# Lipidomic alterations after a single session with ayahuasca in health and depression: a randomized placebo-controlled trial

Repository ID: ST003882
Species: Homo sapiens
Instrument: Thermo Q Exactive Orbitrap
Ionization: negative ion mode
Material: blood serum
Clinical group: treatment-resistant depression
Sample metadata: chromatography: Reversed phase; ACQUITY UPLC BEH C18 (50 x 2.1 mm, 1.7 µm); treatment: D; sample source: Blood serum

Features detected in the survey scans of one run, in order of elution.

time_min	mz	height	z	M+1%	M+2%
0.85	311.140	2.5e5	-	-	-
0.85	144.028	1.9e5	-	-	-
0.85	178.095	9.9e4	-	-	-
0.86	209.969	4.7e5	-	-	-
0.86	185.130	1.6e5	-	-	-
0.86	147.963	1.6e5	-	-	-
0.86	230.028	1.0e5	-	-	-
0.86	274.104	9.8e4	-	-	-
0.87	236.105	5.3e5	-	-	-
0.87	242.176	5.2e5	1	14	-
0.87	447.134	4.0e5	1	20	-
0.87	473.275	3.2e5	-	-	-
0.87	449.150	3.2e5	-	-	-
0.87	309.171	1.8e5	-	-	-
0.87	297.008	1.6e5	-	-	-
0.87	188.897	1.5e5	-	-	-
0.87	469.029	1.3e5	-	-	-
0.87	246.994	1.3e5	-	-	-
0.87	329.233	1.2e5	-	-	-
0.87	187.134	1.2e5	-	-	-
0.87	263.012	1.1e5	-	-	-
0.88	375.179	5.6e5	1	21	-
0.88	221.155	2.9e5	-	-	-
0.88	148.970	2.7e5	-	-	-
0.88	378.153	2.1e5	-	-	-
0.88	197.963	2.0e5	-	-	-
0.88	243.171	1.7e5	-	-	-
0.88	220.146	1.5e5	-	-	-
0.88	759.464	1.4e5	1	46	-
0.88	440.949	1.3e5	-	-	-
0.88	163.076	1.2e5	-	-	-
0.88	345.015	1.1e5	-	-	-
0.88	209.067	9.6e4	-	-	-
0.88	168.999	9.6e4	-	-	-
0.90	151.026	3.5e5	-	-	-
0.90	141.061	2.4e5	-	-	-
0.90	262.990	2.3e5	-	-	-
0.90	195.139	2.0e5	-	-	-
0.90	229.156	1.5e5	-	-	-
0.90	277.156	1.2e5	-	-	-
0.91	141.011	5.1e5	-	-	-
0.91	239.129	5.0e5	1	15	-
0.91	315.181	1.1e5	-	-	-
0.91	340.967	9.5e4	-	-	-
0.91	300.912	9.2e4	-	-	-
0.92	306.026	2.0e5	-	-	-
0.92	400.146	1.9e5	-	-	-
0.92	478.934	1.7e5	-	-	-
0.92	301.078	1.0e5	-	-	-
0.92	201.124	9.8e4	-	-	-
0.93	340.125	2.2e5	-	-	-
0.93	293.049	1.8e5	-	-	-
0.93	125.900	1.2e5	-	-	-
0.93	534.820	1.1e5	-	-	-
0.93	341.108	1.0e5	-	-	-
0.93	275.971	1.0e5	-	-	-
0.93	260.980	9.5e4	-	-	-
0.95	149.045	4.4e5	-	-	-
0.95	321.080	4.2e5	-	-	-
0.95	279.039	2.4e5	-	-	-
0.95	140.972	2.4e5	-	-	-
0.95	263.018	2.3e5	-	-	-
0.95	496.890	1.8e5	-	-	-
0.95	261.059	1.8e5	-	-	-
0.95	187.109	1.6e5	-	-	-
0.95	359.119	1.4e5	-	-	-
0.95	616.823	1.1e5	-	-	-
0.95	403.083	1.1e5	-	-	-
0.95	225.112	9.7e4	-	-	-
0.95	221.012	9.1e4	-	-	-
0.96	131.035	5.3e5	-	-	-
0.96	225.062	2.4e5	-	-	-
0.96	243.062	2.2e5	-	-	-
0.96	418.967	1.9e5	-	-	-
0.96	306.058	1.5e5	-	-	-
0.96	163.061	1.4e5	-	-	-
0.96	298.990	1.4e5	-	-	-
0.96	141.026	1.2e5	-	-	-
0.96	257.052	1.0e5	-	-	-
0.97	124.007	4.8e5	-	-	-
0.97	221.067	2.7e5	-	-	-
0.97	224.023	2.5e5	-	-	-
0.97	199.038	2.4e5	-	-	-
0.97	195.087	1.7e5	-	-	-
0.97	125.024	1.6e5	-	-	-
0.97	169.123	1.3e5	-	-	-
0.97	817.579	1.3e5	-	-	-
0.97	241.181	1.2e5	-	-	-
0.97	311.223	1.0e5	-	-	-
0.98	666.060	5.3e5	1	45	-
0.98	277.181	1.9e5	-	-	-
0.98	500.916	1.2e5	-	-	-
0.98	352.929	1.0e5	-	-	-
0.98	327.000	1.0e5	-	-	-
0.98	463.012	9.5e4	-	-	-
0.99	181.072	3.7e5	-	-	-
0.99	467.192	1.7e5	-	-	-
0.99	135.031	1.5e5	-	-	-
0.99	141.007	1.2e5	-	-	-
0.99	239.095	9.2e4	-	-	-
1.01	379.156	1.2e5	-	-	-
1.01	219.045	1.1e5	-	-	-
1.01	433.208	1.1e5	-	-	-
1.02	217.048	2.9e5	-	-	-
1.02	136.017	2.8e5	-	-	-
1.02	238.093	2.0e5	-	-	-
1.02	396.876	1.6e5	-	-	-
1.02	283.119	1.5e5	-	-	-
1.02	343.139	1.1e5	-	-	-
1.02	373.010	9.9e4	-	-	-
1.03	309.174	4.0e5	-	-	-
1.03	140.973	2.1e5	-	-	-
1.03	517.205	1.8e5	-	-	-
1.03	254.906	1.2e5	-	-	-
1.03	415.887	1.2e5	-	-	-
1.03	474.908	9.3e4	-	-	-
1.04	357.155	5.7e5	1	25	-
1.04	277.108	2.8e5	-	-	-
1.04	301.144	1.9e5	-	-	-
1.04	116.929	1.9e5	-	-	-
1.04	291.007	1.9e5	-	-	-
1.04	556.857	1.5e5	-	-	-
1.04	304.964	1.4e5	-	-	-
1.04	229.045	1.1e5	-	-	-
1.04	257.176	1.0e5	-	-	-
1.06	274.972	5.4e5	-	-	-
1.06	514.324	2.9e5	-	-	-
1.06	262.070	2.1e5	-	-	-
1.06	487.306	1.9e5	-	-	-
1.06	463.303	1.5e5	-	-	-
1.06	318.037	1.3e5	-	-	-
1.06	360.130	1.3e5	-	-	-
1.06	470.279	1.0e5	-	-	-
1.06	113.061	9.9e4	-	-	-
1.07	393.172	3.3e5	1	28	-
1.07	453.168	3.2e5	-	-	-
1.07	358.945	2.8e5	-	-	-
1.07	480.187	2.6e5	-	-	-
1.07	353.200	2.0e5	-	-	-
1.07	181.009	1.9e5	-	-	-
1.07	183.139	1.6e5	-	-	-
1.07	301.129	9.3e4	-	-	-
1.08	396.146	3.3e5	1	18	-
1.08	112.052	2.5e5	-	-	-
1.08	146.025	2.3e5	-	-	-
1.08	165.041	1.4e5	-	-	-
1.08	463.198	9.4e4	-	-	-
1.08	375.166	9.1e4	-	-	-
1.09	401.218	1.0e5	-	-	-
1.09	421.224	9.6e4	-	-	-
1.11	158.061	1.2e5	-	-	-
1.11	435.861	1.1e5	-	-	-
1.11	237.950	1.1e5	-	-	-
1.11	346.208	1.0e5	-	-	-
1.11	875.383	9.5e4	-	-	-
1.12	769.336	3.7e5	1	53	41
1.12	285.086	1.5e5	-	-	-
1.12	397.226	1.5e5	-	-	-
1.12	146.971	1.4e5	-	-	-
1.12	249.049	1.2e5	-	-	-
1.12	188.046	1.2e5	-	-	-
1.12	491.229	1.2e5	-	-	-
1.12	314.873	1.2e5	-	-	-
1.12	654.808	9.9e4	-	-	-
1.12	176.950	9.9e4	-	-	-
1.13	139.023	9.9e4	-	-	-
1.14	137.028	5.3e5	-	-	-
1.14	141.011	4.3e5	-	-	-
1.14	150.002	3.8e5	-	-	-
1.14	198.075	3.6e5	-	-	-
1.14	246.075	3.6e5	-	-	-
1.14	144.028	1.9e5	-	-	-
1.14	213.026	1.6e5	-	-	-
1.14	233.978	1.6e5	-	-	-
1.14	519.223	1.4e5	-	-	-
1.14	172.950	1.0e5	-	-	-
1.15	469.284	3.3e5	-	-	-
1.15	269.212	2.7e5	-	-	-
1.15	474.854	2.2e5	-	-	-
1.15	316.924	1.4e5	-	-	-
1.15	271.228	1.4e5	-	-	-
1.15	512.838	1.2e5	-	-	-
1.15	212.065	1.2e5	-	-	-
1.15	128.035	1.2e5	-	-	-
1.17	278.001	3.6e5	-	-	-
1.18	345.203	2.5e5	-	-	-
1.18	170.043	2.5e5	-	-	-
1.18	197.155	1.6e5	-	-	-
1.19	219.106	5.0e5	-	-	-
1.19	114.056	5.0e5	-	-	-
1.19	141.062	2.2e5	-	-	-
1.19	196.059	2.1e5	-	-	-
1.19	307.993	2.0e5	-	-	-
1.19	141.026	9.8e4	-	-	-
1.20	227.065	4.4e5	-	-	-
1.20	410.162	3.9e5	-	-	-
1.20	203.020	2.4e5	-	-	-
1.20	189.013	2.0e5	-	-	-
1.21	407.187	2.4e5	-	-	-
1.21	835.391	1.8e5	1	55	-
1.21	230.028	1.1e5	-	-	-
1.21	128.005	9.8e4	-	-	-
1.23	156.028	1.1e5	-	-	-
1.23	104.035	9.3e4	-	-	-
1.23	1151.556	9.1e4	-	-	-
1.24	477.249	2.1e5	1	39	-
1.24	146.960	1.6e5	-	-	-
1.24	127.051	1.4e5	-	-	-
1.25	722.319	5.7e5	1	52	12
1.25	695.299	2.8e5	1	50	43
1.25	356.976	1.3e5	-	-	-
1.25	146.065	9.7e4	-	-	-
1.25	357.974	9.3e4	-	-	-
1.28	136.936	9.2e4	-	-	-
1.29	343.228	1.5e5	-	-	-
1.29	223.170	1.0e5	-	-	-
1.29	519.260	9.7e4	-	-	-
1.30	337.205	2.0e5	-	-	-
1.31	141.062	2.0e5	-	-	-
1.31	183.033	1.1e5	-	-	-
1.33	736.138	4.7e5	1	64	20
1.33	631.392	9.2e4	-	-	-
1.34	319.228	3.0e5	1	25	-
1.34	118.051	1.6e5	-	-	-
1.34	434.886	1.0e5	-	-	-
1.35	146.960	1.5e5	-	-	-
1.35	653.301	1.0e5	-	-	-
1.36	140.973	1.9e5	-	-	-
1.36	424.177	1.8e5	1	28	-
1.36	157.994	1.8e5	-	-	-
1.36	203.028	1.5e5	-	-	-
1.36	421.203	1.2e5	-	-	-
1.36	561.151	1.0e5	-	-	-
1.38	238.994	1.7e5	-	-	-
1.38	761.354	1.4e5	-	-	-
1.38	142.975	1.3e5	-	-	-
1.39	144.028	2.3e5	-	-	-
1.39	412.905	2.0e5	1	25	-
1.39	430.861	1.4e5	-	-	-
1.39	352.938	1.4e5	-	-	-
1.40	158.989	3.3e5	-	-	-
1.40	270.935	2.0e5	-	-	-
1.40	330.902	2.0e5	-	-	-
1.40	141.061	1.9e5	-	-	-
1.40	162.940	1.5e5	-	-	-
1.40	459.203	1.2e5	-	-	-
1.40	408.879	1.1e5	-	-	-
1.41	320.997	2.8e5	-	-	-
1.41	625.164	1.9e5	-	-	-
1.41	376.891	1.4e5	-	-	-
1.44	533.276	4.0e5	1	28	-
1.44	146.960	1.7e5	-	-	-
1.44	172.950	1.0e5	-	-	-
1.45	689.177	2.6e5	-	-	-
1.46	753.189	1.5e5	1	45	-
1.47	467.312	1.7e5	-	-	-
1.49	1077.522	1.4e5	1	73	-
1.49	141.026	1.3e5	-	-	-
1.49	451.171	1.0e5	-	-	-
1.50	190.895	1.3e5	-	-	-
1.51	234.976	1.4e5	-	-	-
1.52	413.197	1.8e5	-	-	-
1.52	140.973	1.7e5	-	-	-
1.52	172.966	1.0e5	-	-	-
1.52	817.201	1.0e5	-	-	-
1.52	357.974	1.0e5	-	-	-
1.54	469.140	4.1e5	1	19	25
1.54	375.894	1.8e5	-	-	-
1.54	499.171	1.5e5	-	-	-
1.54	431.184	1.3e5	-	-	-
1.55	225.186	4.9e5	1	21	-
1.55	300.912	9.6e4	-	-	-
1.57	233.103	5.6e5	-	-	-
1.57	293.124	2.3e5	-	-	-
1.58	172.950	1.1e5	-	-	-
1.60	248.080	1.0e5	-	-	-
1.62	352.949	1.4e5	-	-	-
1.62	385.970	1.3e5	-	-	-
1.62	156.951	1.2e5	-	-	-
1.62	436.858	9.6e4	-	-	-
1.63	355.978	5.2e5	-	-	-
1.63	144.028	1.9e5	-	-	-
1.66	372.865	1.2e5	-	-	-
1.67	146.961	1.5e5	-	-	-
1.68	250.145	5.8e5	1	17	-
1.70	753.189	1.4e5	-	-	-
1.71	366.886	2.1e5	-	-	-
1.71	373.898	1.8e5	-	-	-
1.71	469.885	1.6e5	-	-	-
1.71	140.973	1.5e5	-	-	-
1.71	365.889	9.3e4	-	-	-
1.72	434.861	4.0e5	-	-	-
1.72	130.992	3.1e5	-	-	-
1.72	346.878	2.9e5	-	-	-
1.72	125.043	2.1e5	-	-	-
1.72	371.868	1.7e5	-	-	-
1.72	433.955	1.4e5	1	35	-
1.73	332.884	1.5e5	-	-	-
1.73	220.996	1.4e5	-	-	-
1.73	334.993	1.1e5	-	-	-
1.73	236.953	1.0e5	-	-	-
1.75	364.889	4.5e5	-	-	-
1.76	289.909	1.1e5	-	-	-
1.76	442.867	1.1e5	-	-	-
1.77	287.911	2.5e5	-	-	-
1.77	546.259	1.5e5	-	-	-
1.77	348.875	1.4e5	-	-	-
1.78	334.896	1.7e5	-	-	-
1.78	572.805	1.3e5	-	-	-
1.78	336.894	1.0e5	-	-	-
1.79	293.891	3.7e5	-	-	-
1.79	561.307	2.0e5	1	40	-
1.79	508.813	1.2e5	-	-	-
1.79	433.236	9.6e4	-	-	-
1.79	251.202	9.5e4	-	-	-
1.81	188.897	1.7e5	-	-	-
1.81	817.202	1.2e5	-	-	-
1.81	270.898	1.0e5	-	-	-
1.81	236.992	9.6e4	-	-	-
1.82	209.969	5.8e5	-	-	-
1.82	292.946	5.1e5	-	-	-
1.82	315.927	3.8e5	-	-	-
1.82	312.899	2.6e5	-	-	-
1.82	494.828	1.1e5	-	-	-
1.84	172.950	1.0e5	-	-	-
1.86	121.944	4.5e5	-	-	-
1.86	144.028	3.3e5	-	-	-
1.87	197.963	3.3e5	-	-	-
1.87	397.931	1.4e5	-	-	-
1.87	881.213	1.1e5	-	-	-
1.88	200.945	5.5e5	-	-	-
1.88	419.913	1.7e5	-	-	-
1.88	366.993	9.1e4	-	-	-
1.89	496.890	2.4e5	-	-	-
1.89	155.032	2.2e5	-	-	-
1.89	283.029	1.8e5	-	-	-
1.89	337.236	1.7e5	-	-	-
1.89	314.982	1.6e5	-	-	-
1.89	413.003	1.5e5	-	-	-
1.89	194.988	1.3e5	-	-	-
1.89	660.896	1.2e5	-	-	-
1.89	163.040	1.1e5	-	-	-
1.89	479.934	1.0e5	-	-	-
1.91	701.023	5.0e5	-	-	-
1.91	282.948	4.6e5	-	-	-
1.91	545.015	3.9e5	-	-	-
1.91	358.995	3.6e5	-	-	-
1.91	301.217	3.0e5	-	-	-
1.91	364.978	2.8e5	-	-	-
1.91	627.018	2.7e5	-	-	-
1.91	440.998	2.2e5	-	-	-
1.91	276.992	2.2e5	-	-	-
1.91	664.976	2.1e5	-	-	-
1.91	446.954	2.0e5	-	-	-
1.91	297.008	1.9e5	-	-	-
1.91	459.260	1.9e5	-	-	-
1.91	731.013	1.9e5	-	-	-
1.91	329.160	1.8e5	-	-	-
1.91	238.994	1.8e5	-	-	-
1.91	331.140	1.7e5	-	-	-
1.91	537.347	1.7e5	-	-	-
1.91	240.945	1.7e5	-	-	-
1.91	359.171	1.6e5	-	-	-
1.91	225.994	1.6e5	-	-	-
1.91	113.061	1.4e5	-	-	-
1.91	333.155	1.2e5	-	-	-
1.91	600.875	1.2e5	-	-	-
1.91	257.103	1.1e5	-	-	-
1.91	259.155	1.0e5	-	-	-
1.91	197.080	9.9e4	-	-	-
1.91	210.000	9.7e4	-	-	-
1.91	137.061	9.7e4	-	-	-
1.91	176.984	9.2e4	-	-	-
1.92	280.979	5.8e5	-	-	-
1.92	509.021	5.7e5	-	-	-
1.92	567.006	5.6e5	-	-	-
1.92	181.009	5.0e5	-	-	-
1.92	336.910	4.9e5	-	-	-
1.92	574.993	4.7e5	-	-	-
1.92	686.958	4.5e5	-	-	-
1.92	526.987	4.2e5	-	-	-
1.92	492.990	4.0e5	-	-	-
1.92	656.996	3.3e5	-	-	-
1.92	739.000	3.2e5	-	-	-
1.92	410.987	3.1e5	-	-	-
1.92	364.951	3.0e5	-	-	-
1.92	608.991	2.8e5	-	-	-
1.92	390.001	2.6e5	-	-	-
1.92	664.922	2.4e5	-	-	-
1.92	194.940	2.4e5	-	-	-
1.92	523.001	2.4e5	-	-	-
1.92	345.155	2.4e5	-	-	-
1.92	275.026	2.3e5	-	-	-
1.92	446.982	2.2e5	-	-	-
1.92	578.893	2.2e5	-	-	-
1.92	327.000	2.1e5	-	-	-
1.92	198.975	2.1e5	-	-	-
1.92	768.960	2.0e5	-	-	-
1.92	417.212	1.7e5	-	-	-
1.92	472.004	1.6e5	-	-	-
